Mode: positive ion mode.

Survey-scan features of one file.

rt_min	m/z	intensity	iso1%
1.52	299.044	1.2e4	-
1.53	214.090	7.1e4	-
1.63	218.151	1.4e4	-
1.72	128.019	2.4e4	-
1.75	273.955	1.5e4	-
1.77	143.998	1.3e5	3
1.77	134.117	1.4e4	-
1.79	188.066	1.7e4	11
1.79	160.987	1.6e4	-
1.91	120.082	5.2e5	6
1.91	166.086	1.0e5	-
1.91	103.055	5.2e4	8
1.91	250.038	1.1e4	-
2.02	214.918	1.1e6	4
2.02	84.959	9.5e5	1
2.02	186.923	2.0e5	-
2.02	232.929	1.1e5	-
2.02	298.043	8.3e4	-
2.02	316.054	3.1e4	-
2.02	88.952	2.7e4	-
2.02	198.940	1.9e4	6
2.02	188.918	1.3e4	-
2.02	318.876	1.3e4	-
2.02	220.873	1.2e4	-
2.03	273.955	1.2e4	-
2.10	172.073	1.1e5	6
2.10	128.045	2.5e4	-
2.11	217.107	9.5e4	-
2.12	255.942	1.3e4	-
2.13	230.141	1.3e5	11
2.17	506.465	1.4e4	-
2.19	255.942	1.4e4	-
2.20	255.945	1.4e4	-
2.20	218.151	1.1e4	-
2.21	128.019	1.7e4	-
2.22	232.154	1.5e4	-
2.23	365.213	1.9e4	38
2.23	430.705	1.4e4	42
2.24	302.195	2.7e4	13
2.26	391.228	1.3e4	67
2.29	255.945	1.5e4	-
2.30	261.130	6.8e4	10
2.30	298.097	1.2e4	15
2.34	188.071	1.1e5	11
2.34	146.060	1.7e4	-
2.34	118.065	1.2e4	9
2.39	255.945	1.5e4	-
2.43	464.567	1.4e4	75
2.44	305.158	8.2e4	12
2.44	283.175	2.3e4	-
2.44	255.942	1.5e4	-
2.44	284.185	1.5e4	-
2.44	255.945	1.5e4	-
2.44	284.182	1.3e4	-
2.46	128.949	1.4e4	-
2.52	214.918	1.1e6	4
2.52	84.959	9.5e5	-
2.52	474.838	2.5e5	-
2.52	186.923	2.1e5	-
2.52	344.878	2.0e5	-
2.52	232.929	1.1e5	-
2.52	298.043	7.0e4	12
2.52	279.094	5.9e4	-
2.52	88.952	2.5e4	-
2.52	316.053	2.2e4	-
2.52	198.940	2.1e4	-
2.52	188.919	1.2e4	-
2.52	88.021	1.1e4	-
2.53	510.921	2.6e4	46
2.54	268.154	2.2e4	-
2.56	327.202	2.9e4	15
2.56	344.227	2.1e4	17
2.56	349.183	7.3e4	12
2.60	710.078	2.0e4	-
2.60	709.937	1.9e4	-
2.60	709.795	1.6e4	-
2.61	652.805	2.1e4	60
2.61	710.221	1.6e4	-
2.61	828.090	1.3e4	78
2.61	316.212	6.0e4	15
2.62	516.776	2.0e4	49
2.63	351.701	1.4e4	38
2.66	393.208	4.6e4	14
2.66	388.253	2.8e4	18
2.66	371.228	1.4e4	19
2.69	433.192	1.4e4	74
2.69	215.125	1.6e4	-
2.70	147.091	1.8e4	12
2.74	556.300	1.9e4	88
2.75	432.278	3.2e4	19
2.75	437.235	3.1e4	16
2.76	432.282	2.8e4	23
2.77	255.942	1.5e4	-
2.80	139.018	1.1e4	-
2.81	255.945	1.7e4	-
2.84	476.305	2.3e4	21
2.84	481.261	1.7e4	18
2.84	235.181	1.8e4	-
2.85	307.481	1.2e4	21
2.87	393.201	1.5e4	43
2.89	255.942	1.5e4	-
2.91	520.331	1.5e4	-
2.93	471.259	1.6e4	-
2.93	471.010	1.7e4	47
2.97	255.945	1.6e4	-
3.02	214.918	1.1e6	4
3.02	84.959	8.9e5	-
3.02	186.923	2.0e5	-
3.02	344.877	1.9e5	-
3.02	232.929	1.0e5	-
3.02	279.095	6.3e4	19
3.02	298.043	5.9e4	-
3.02	362.888	3.0e4	-
3.02	88.951	2.2e4	-
3.02	318.878	1.3e4	-
3.03	255.942	1.8e4	-
3.06	258.212	1.6e4	31
3.08	258.215	1.3e4	38
3.08	268.190	3.2e4	16
3.09	255.945	1.6e4	-
3.12	243.206	1.9e4	-
3.15	273.166	1.7e4	-
3.16	239.088	7.7e4	10
3.16	904.884	1.8e4	82
3.16	229.139	1.5e4	15
3.16	616.242	1.4e4	99
3.20	112.978	1.6e4	-
3.24	255.945	1.6e4	-
3.24	97.992	5.8e4	-
3.26	259.203	2.5e4	15
3.26	184.002	1.6e4	-
3.27	203.063	1.4e4	-
3.30	299.108	1.4e4	14
3.33	185.114	1.5e4	-
3.35	240.150	2.5e4	-
3.43	203.063	2.0e4	15
3.48	304.248	1.2e4	18
3.52	214.918	9.9e5	4
3.52	84.959	8.5e5	-
3.52	474.838	2.1e5	-
3.52	186.923	1.9e5	-
3.52	344.878	1.8e5	-
3.52	232.928	9.5e4	-
3.52	279.094	5.8e4	19
3.52	298.042	4.7e4	-
3.52	241.979	2.7e4	-
3.52	88.951	2.0e4	-
3.52	316.052	1.6e4	-
3.52	318.877	1.3e4	-
3.52	188.918	1.2e4	-
3.52	167.013	2.4e4	-
3.52	255.942	1.9e4	-
3.53	125.987	2.2e5	-
3.54	218.212	4.4e4	13
3.62	233.080	2.1e5	10
3.62	149.060	1.4e4	-
3.65	255.945	1.6e4	-
3.66	142.976	3.8e4	-
3.79	385.144	1.1e4	15
3.90	255.942	1.4e4	-
4.00	255.945	1.3e4	-
4.01	214.918	1.0e6	4
4.01	84.959	9.1e5	-
4.01	232.928	9.5e4	-
4.01	298.043	4.7e4	-
4.01	318.877	1.3e4	-
4.17	255.942	1.1e4	-
4.21	471.183	1.9e4	21
4.27	246.244	1.2e5	13
4.27	247.244	1.4e4	-
4.31	261.110	6.4e4	12
4.34	262.239	1.4e4	-
4.34	255.945	1.2e4	-
4.40	261.110	1.7e5	11
4.51	214.918	1.0e6	4
4.51	84.959	9.4e5	-
4.51	186.923	2.0e5	-
4.51	344.878	1.9e5	-
4.51	232.928	9.4e4	-
4.51	279.095	5.2e4	-
4.51	298.043	4.2e4	-
4.51	188.918	1.3e4	-
4.66	158.154	1.2e5	9
4.68	255.942	1.3e4	-
4.70	271.188	1.2e4	15
4.72	255.945	1.3e4	-
4.73	130.966	3.1e4	-
4.73	292.153	2.4e4	14
4.89	274.276	3.5e5	14
4.90	299.183	3.5e4	14
4.91	255.945	1.3e4	-
4.92	230.246	2.2e4	15
4.95	290.271	9.5e4	14
5.01	214.918	9.8e5	4
5.01	84.959	8.6e5	-
5.01	186.923	1.9e5	-
5.01	344.877	1.8e5	-
5.01	232.928	9.4e4	-
5.01	279.094	5.3e4	-
5.01	298.043	3.8e4	-
5.01	88.951	2.3e4	-
5.01	188.919	1.5e4	-
5.01	316.053	1.4e4	-
5.07	255.945	1.3e4	-
5.11	242.285	2.3e5	14
5.13	255.942	1.2e4	-
5.21	230.246	2.7e4	13
5.21	255.942	1.2e4	-
5.32	387.322	5.5e4	20
5.33	255.942	1.2e4	-
5.41	437.193	2.0e4	24
5.43	429.369	2.4e4	23
5.44	346.197	2.0e4	19
5.45	459.245	1.2e5	24
5.45	475.221	3.5e4	22
5.45	255.945	1.2e4	-
5.47	413.337	6.8e4	21
5.49	302.305	3.4e4	18
5.51	214.918	9.7e5	-
5.51	84.959	8.3e5	-
5.51	474.837	2.2e5	-
5.51	344.877	1.8e5	-
5.51	232.928	9.2e4	-
5.51	279.093	5.0e4	17
5.51	298.042	3.5e4	-
5.51	88.952	2.5e4	-
5.51	318.876	1.3e4	-
5.51	316.052	1.2e4	-
5.51	188.917	1.2e4	-
5.52	539.209	1.3e4	24
5.61	354.284	8.6e4	15
5.61	359.239	7.9e4	15
5.61	382.316	1.4e4	20
5.62	255.942	1.2e4	-
5.62	337.105	8.1e4	15
5.71	282.281	2.4e4	18
5.71	282.277	2.4e4	17
5.72	255.945	1.2e4	-
5.85	511.157	2.0e4	25
5.85	527.129	1.3e4	26
5.87	415.351	1.3e4	22
6.01	214.918	9.3e5	4
6.01	84.959	8.1e5	-
6.01	474.838	2.1e5	-
6.01	344.878	1.6e5	-
6.01	232.929	8.8e4	-
6.01	279.095	4.7e4	-
6.01	298.043	2.9e4	-
6.01	362.888	2.6e4	-
6.01	88.951	2.1e4	-
6.01	188.919	1.2e4	-
6.02	520.341	6.7e4	22
6.02	544.338	1.8e4	27
6.02	104.107	2.0e4	7
6.02	279.647	1.6e4	-
6.02	255.944	1.3e4	-
6.12	255.942	1.1e4	-
6.16	267.648	1.5e4	29
6.17	496.339	7.8e4	21
6.17	104.106	1.4e4	7
6.22	435.286	1.6e4	-
6.26	752.514	5.8e4	38
6.26	269.210	1.5e4	16
6.26	757.468	1.3e4	38
6.27	313.234	3.4e4	17
6.28	708.487	1.5e5	31
6.28	454.295	9.4e4	19
6.28	246.626	1.5e4	-
6.28	713.442	2.9e4	31
6.28	436.284	1.2e4	-
6.29	664.462	2.7e5	28
6.29	669.418	4.7e4	29
6.30	267.648	1.6e5	24
6.31	518.322	1.2e5	20
6.31	496.567	6.1e4	9
6.31	580.292	3.9e4	-
6.31	496.743	1.5e4	-
6.31	597.282	1.2e4	27
6.31	515.311	1.1e4	53
6.31	496.344	1.4e6	18
6.31	104.108	1.1e5	5
6.31	309.623	1.9e4	30
6.31	478.327	1.1e4	28
6.32	620.435	3.9e5	27
6.32	625.391	6.9e4	30
6.32	603.409	1.2e4	-
6.33	435.295	1.7e4	-
6.33	576.410	4.4e5	26
6.33	581.367	9.8e4	27
6.33	559.384	1.7e4	-
6.33	576.655	1.5e4	-
6.33	604.438	1.1e4	-
6.34	81.521	2.3e4	-
6.34	560.413	1.5e4	32
6.34	365.135	1.3e4	23
6.35	532.387	4.0e5	23
6.35	537.341	1.2e5	26
6.35	515.358	2.2e4	-
6.35	532.618	1.3e4	-
6.35	400.340	2.5e4	24
6.35	332.332	1.7e4	24
6.36	516.385	1.8e4	28
6.36	488.357	2.4e5	22
6.36	493.316	1.9e5	21
6.36	471.331	2.7e4	-
6.36	399.251	1.3e4	-
6.37	421.234	4.5e4	19
6.37	427.306	3.5e4	-
6.37	449.289	2.0e5	19
6.37	444.332	1.2e5	21
6.37	472.360	2.9e4	25
6.37	428.335	2.4e4	24
6.38	405.261	2.1e5	18
6.38	361.235	1.4e5	17
6.38	383.279	2.4e4	-
6.38	317.207	2.2e4	19
6.38	118.065	1.8e4	-
6.38	400.306	1.5e4	-
6.40	435.287	1.5e4	-
6.44	259.631	1.4e4	-
6.44	502.291	1.2e4	24
6.44	480.310	1.2e5	19
6.45	426.358	1.4e4	-
6.46	522.355	2.0e5	21
6.46	280.653	3.2e4	32
6.47	438.298	6.1e5	17
6.47	238.627	4.1e4	22
6.47	104.107	3.6e4	6
6.47	438.511	2.9e4	5
6.47	544.336	2.3e4	27
6.47	433.201	2.2e4	18
6.48	460.280	4.0e4	22
6.48	476.247	2.4e4	19
6.51	214.918	1.0e6	-
6.51	84.959	8.1e5	-
6.51	344.878	1.8e5	-
6.51	232.929	9.9e4	-
6.51	279.094	5.0e4	20
6.51	298.044	3.6e4	-
6.51	88.952	2.1e4	-
6.51	332.333	1.6e4	-
6.51	188.920	1.5e4	-
6.51	318.878	1.3e4	-
6.51	101.949	1.2e4	-
6.52	480.311	3.3e4	22
6.55	383.204	2.0e5	14
6.56	411.093	2.8e4	34
6.62	464.315	2.5e5	19
6.62	251.632	1.7e4	-
6.62	486.294	1.6e4	23
6.62	459.218	1.6e4	22
6.70	327.251	4.7e4	16
6.70	283.223	1.7e4	-
6.79	490.328	1.3e4	-
6.84	428.373	2.1e4	-
6.85	452.312	1.7e4	22
6.88	482.322	2.6e4	22
6.88	341.304	2.1e4	23
6.90	524.371	2.9e4	27
7.00	425.215	2.4e5	15
7.00	441.188	1.3e4	22
7.01	214.918	9.1e5	4
7.01	84.959	7.8e5	-
7.01	344.877	1.6e5	-
7.01	232.929	9.2e4	-
7.01	279.095	4.8e4	-
7.02	504.306	8.8e4	20
7.02	464.312	5.3e4	21
7.02	477.229	1.7e4	21
7.03	482.326	7.8e5	17
7.03	341.304	4.2e4	20
7.03	260.641	4.0e4	-
7.03	482.546	3.3e4	6
7.03	520.271	2.4e4	20
7.05	546.353	1.3e5	21
7.05	281.662	5.7e4	28
7.05	524.372	7.9e5	20
7.05	104.108	7.7e4	4
7.05	524.602	3.0e4	5
7.05	608.322	1.4e4	31
7.12	421.270	2.2e4	-
7.13	508.339	1.2e4	25
7.22	488.312	5.8e4	22
7.22	466.328	8.2e5	17
7.22	466.549	3.8e4	5
7.23	504.276	1.4e4	-
7.26	485.112	6.1e4	35
7.26	526.314	2.6e4	25
7.40	735.416	1.2e4	37
7.46	329.246	7.2e4	20
7.46	367.193	1.5e4	22
7.51	214.918	8.9e5	-
7.51	84.959	7.4e5	-
7.56	719.422	2.4e6	43
7.56	735.398	5.2e5	35
7.56	714.466	1.1e5	36
7.56	719.696	1.1e5	22
7.56	473.191	9.0e4	22
7.56	719.910	3.6e4	13
7.56	307.128	3.0e4	17
